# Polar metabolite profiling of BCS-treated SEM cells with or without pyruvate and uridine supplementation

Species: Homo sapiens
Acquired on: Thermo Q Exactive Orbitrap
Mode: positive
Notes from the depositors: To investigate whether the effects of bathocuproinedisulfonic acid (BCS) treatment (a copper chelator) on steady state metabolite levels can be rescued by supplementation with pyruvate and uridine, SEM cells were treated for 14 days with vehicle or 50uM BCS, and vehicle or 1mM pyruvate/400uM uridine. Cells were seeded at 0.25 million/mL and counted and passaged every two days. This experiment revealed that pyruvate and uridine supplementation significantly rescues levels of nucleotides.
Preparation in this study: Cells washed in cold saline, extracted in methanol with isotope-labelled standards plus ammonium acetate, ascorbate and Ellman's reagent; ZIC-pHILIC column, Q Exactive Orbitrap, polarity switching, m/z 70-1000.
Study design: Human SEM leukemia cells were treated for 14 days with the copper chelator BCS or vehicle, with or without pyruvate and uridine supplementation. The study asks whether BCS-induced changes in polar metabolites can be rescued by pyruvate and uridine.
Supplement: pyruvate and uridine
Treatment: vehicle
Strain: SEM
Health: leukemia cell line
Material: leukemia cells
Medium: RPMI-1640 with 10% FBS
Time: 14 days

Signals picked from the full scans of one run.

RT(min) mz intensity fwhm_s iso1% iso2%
10.90 360.138 4.8e4 12 - -
10.90 304.065 4.7e4 14 - -
10.90 200.041 4.6e4 11 - -
10.90 235.169 3.9e4 459 - -
10.93 367.096 4.2e5 33 14 -
10.93 246.984 2.4e5 11 - -
10.93 331.076 1.9e5 15 - -
10.93 454.996 1.3e5 11 - -
10.93 447.017 1.2e5 8 - -
10.93 205.081 8.7e4 11 - -
10.93 366.065 6.2e4 20 - -
10.93 405.052 4.9e4 11 - -
10.93 273.036 4.7e4 8 - -
10.93 128.034 4.2e4 68 - -
10.93 260.075 4.0e4 12 - -
10.93 291.081 3.8e4 12 - -
10.93 383.011 3.7e4 8 - -
10.95 313.065 2.4e5 12 - -
10.95 349.086 2.2e5 14 - -
10.95 442.061 1.4e5 9 - -
10.95 334.075 1.2e5 11 - -
10.95 462.991 5.3e4 8 - -
10.95 319.019 4.7e4 8 - -
10.98 589.041 2.9e5 17 18 -
10.98 293.097 1.2e5 17 - -
10.98 303.081 8.3e4 12 - -
10.98 611.020 7.1e4 17 - -
10.98 339.101 5.4e4 35 - -
10.98 208.045 4.9e4 9 - -
10.98 216.017 4.7e4 30 - -
10.98 254.086 4.4e4 17 - -
10.98 190.034 4.3e4 12 - -
10.98 489.084 4.2e4 32 - -
10.98 292.113 4.0e4 15 - -
10.98 448.348 3.7e4 61 - -
11.01 627.944 1.6e5 23 - -
11.01 428.073 1.2e5 12 - -
11.01 194.084 1.0e5 26 - -
11.01 260.196 4.7e4 12 - -
11.01 193.133 4.4e4 151 - -
11.01 186.016 4.4e4 8 - -
11.01 219.174 3.7e4 78 - -
11.03 753.962 1.8e5 17 19 -
11.03 97.991 1.3e5 92 - -
11.03 759.966 1.2e5 23 32 -
11.03 546.999 1.2e5 15 - -
11.03 183.101 6.1e4 473 - -
11.03 205.154 4.7e4 14 - -
11.03 313.174 4.6e4 119 - -
11.03 457.302 4.4e4 43 - -
11.03 612.176 3.8e4 87 - -
11.03 252.188 3.6e4 421 - -
11.06 589.006 2.5e5 15 27 18
11.06 97.028 1.8e5 12 - -
11.06 139.018 1.7e5 49 - -
11.06 911.999 1.4e5 9 23 -
11.06 567.059 1.3e5 12 - -
11.06 567.966 1.1e5 23 - -
11.06 97.026 8.9e4 14 - -
11.06 708.504 5.0e4 90 - -
11.06 809.005 5.0e4 9 - -
11.06 525.029 4.6e4 11 - -
11.06 197.117 4.0e4 450 - -
11.06 553.060 3.7e4 8 - -
11.06 746.093 3.6e4 9 - -
11.08 586.973 8.8e4 15 - -
11.08 775.944 4.5e4 24 - -
11.08 933.974 4.4e4 11 - -
11.08 484.128 3.8e4 37 - -
11.08 172.169 3.7e4 456 - -
11.08 71.085 3.7e4 29 - -
11.11 545.949 1.0e5 15 - -
11.11 382.076 7.2e4 20 - -
11.13 348.068 2.6e5 23 14 -
11.13 551.951 1.3e5 29 - -
11.13 628.946 4.0e4 20 - -
11.16 391.042 1.2e5 14 - -
11.16 426.989 1.0e5 18 - -
11.16 429.038 4.5e4 31 - -
11.18 177.050 2.4e5 9 - -
11.18 137.065 8.0e4 47 - -
11.18 364.064 7.5e4 11 - -
11.18 286.116 6.0e4 90 - -
11.18 309.040 5.7e4 78 - -
11.18 461.357 5.6e4 140 - -
11.21 134.045 2.1e5 12 - -
11.21 175.180 8.5e4 31 - -
11.21 589.949 5.6e4 26 - -
11.23 199.032 2.4e5 11 - -
11.23 266.087 5.5e4 70 - -
11.23 450.017 4.3e4 46 - -
11.26 319.112 5.2e4 15 - -
11.26 281.098 4.8e4 43 - -
11.26 196.982 4.5e4 23 - -
11.28 362.118 1.1e5 12 - -
11.28 529.987 1.0e5 21 - -
11.31 375.112 1.0e5 12 - -
11.31 431.100 8.3e4 11 - -
11.31 744.078 5.1e4 11 - -
11.31 427.093 4.0e4 9 - -
11.34 330.028 5.6e4 29 - -
11.36 175.144 1.4e5 15 - -
11.36 363.149 9.7e4 11 - -
11.36 287.086 6.3e4 8 - -
11.36 408.159 5.6e4 9 - -
11.36 158.044 4.3e4 8 - -
11.39 350.154 5.3e5 11 15 -
11.39 343.052 3.8e5 11 13 10
11.39 631.165 1.4e5 8 - -
11.41 181.008 2.5e5 26 - -
11.41 149.063 4.1e4 9 - -
11.44 617.691 3.9e4 12 - -
11.44 284.098 3.6e4 48 - -
11.46 404.023 2.5e5 14 - -
11.46 263.087 4.4e4 12 - -
11.49 184.108 2.4e5 80 - -
11.49 617.817 9.7e4 29 - -
11.49 290.145 8.1e4 9 - -
11.49 823.422 3.7e4 35 - -
11.52 242.641 4.8e5 14 24 -
11.52 234.076 1.1e5 48 - -
11.52 426.005 5.6e4 14 - -
11.52 268.966 4.9e4 26 - -
11.52 399.142 3.9e4 41 - -
11.54 180.086 1.9e5 61 - -
11.54 89.107 7.4e4 45 - -
11.54 189.179 6.1e4 41 - -
11.57 157.170 2.8e5 126 11 -
11.57 645.126 1.6e5 14 30 18
11.57 243.964 8.1e4 12 - -
11.57 484.275 7.0e4 15 - -
11.57 648.130 5.6e4 12 - -
11.59 146.165 7.6e4 35 - -
11.59 142.948 4.2e4 35 - -
11.62 203.150 4.8e5 15 9 -
11.62 746.093 2.1e5 12 25 -
11.62 768.071 3.7e4 9 - -
11.64 340.079 4.9e4 8 - -
11.64 176.139 4.8e4 48 - -
11.64 740.005 4.7e4 14 - -
11.67 364.097 1.3e5 12 - -
11.67 211.018 1.0e5 15 - -
11.67 255.008 7.5e4 18 - -
11.67 618.443 4.0e4 17 - -
11.69 617.942 1.6e5 55 - -
11.69 174.997 1.4e5 15 - -
11.69 193.008 6.4e4 15 - -
11.72 347.070 2.7e5 11 - -
11.72 706.219 1.1e5 71 - -
11.72 238.037 9.2e4 11 - -
11.72 82.013 4.6e4 135 - -
11.72 487.027 4.2e4 8 - -
11.75 369.052 5.3e4 12 - -
11.75 247.056 4.3e4 8 - -
11.75 344.989 3.9e4 8 - -
11.77 123.040 2.5e5 77 11 14
11.77 195.025 1.5e5 11 - -
11.77 236.051 6.1e4 8 - -
11.77 618.318 6.0e4 54 - -
11.77 156.990 4.4e4 17 - -
11.77 228.975 4.3e4 8 - -
11.77 467.994 3.8e4 17 - -
11.77 366.064 3.7e4 17 - -
11.80 164.067 1.6e5 405 - -
11.80 211.002 5.6e4 11 - -
11.82 613.153 3.0e5 14 28 11
11.82 616.156 9.2e4 17 - -
11.82 590.087 8.6e4 11 - -
11.82 635.137 4.7e4 11 - -
11.82 134.966 4.6e4 15 - -
11.82 156.948 3.7e4 14 - -
11.85 454.095 8.5e4 11 - -
11.85 205.154 5.5e4 11 - -
11.85 278.086 4.7e4 12 - -
11.85 259.092 4.5e4 9 - -
11.87 619.161 2.6e5 12 22 -
11.87 277.102 1.5e5 11 - -
11.87 208.092 1.2e5 20 - -
11.87 248.076 9.8e4 12 - -
11.87 296.044 3.8e4 60 - -
11.87 641.144 3.7e4 6 - -
11.90 322.075 3.2e5 11 12 -
11.90 341.057 9.2e4 9 - -
11.90 428.081 9.2e4 14 - -
11.92 142.938 1.2e5 11 - -
11.92 617.691 5.7e4 29 - -
11.92 164.920 5.2e4 9 - -
11.92 410.071 4.0e4 14 - -
11.95 263.087 2.2e5 14 - -
11.98 249.071 1.3e5 12 - -
11.98 245.076 8.5e4 12 - -
12.00 528.939 1.1e5 21 - -
12.00 621.933 7.4e4 9 - -
12.00 215.081 5.6e4 9 - -
12.00 716.976 4.3e4 14 - -
12.00 626.892 4.1e4 9 - -
12.03 506.958 3.0e5 31 - -
12.03 250.987 1.6e5 286 - -
12.03 97.028 1.3e5 15 - -
12.03 524.954 1.2e5 14 - -
